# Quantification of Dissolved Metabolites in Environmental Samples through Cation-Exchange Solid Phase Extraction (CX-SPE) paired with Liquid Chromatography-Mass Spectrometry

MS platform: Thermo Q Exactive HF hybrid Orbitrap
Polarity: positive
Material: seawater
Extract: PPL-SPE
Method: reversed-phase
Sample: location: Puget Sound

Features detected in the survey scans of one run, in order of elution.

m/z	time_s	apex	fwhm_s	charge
264.108	69	9.5e4	16	-
159.055	69	8.7e4	14	-
108.045	69	7.2e4	5	-
160.030	69	6.9e4	2	-
198.113	69	6.8e4	6	-
257.150	69	6.8e4	3	-
149.081	70	4.5e5	2	-
247.129	70	2.0e5	4	-
166.108	70	1.2e5	2	-
197.079	70	1.2e5	4	-
362.192	70	9.0e4	9	-
225.074	70	8.7e4	4	-
399.140	70	7.0e4	19	-
201.124	70	6.9e4	4	-
195.077	70	6.8e4	3	-
444.114	70	6.6e4	3	-
194.139	70	1.6e5	2	-
159.113	70	1.2e5	3	-
232.118	70	1.1e5	5	-
123.536	70	1.0e5	2	-
139.982	70	8.4e4	13	-
298.092	70	7.1e4	22	-
383.098	70	6.6e4	3	-
203.092	70	2.3e5	3	-
260.161	70	1.9e5	4	-
267.134	70	1.8e5	6	-
131.071	70	1.6e5	6	-
254.175	70	8.0e4	5	-
258.134	70	6.5e4	2	-
183.113	70	6.5e4	12	-
103.087	71	1.2e5	3	-
266.139	71	1.1e5	16	-
168.565	71	7.9e4	11	-
130.967	71	1.1e5	141	-
240.073	71	9.2e4	2	-
218.139	71	8.6e4	3	-
414.104	71	7.4e4	12	-
112.018	72	8.1e4	2	-
233.150	72	4.8e5	4	-
165.112	72	1.5e5	2	-
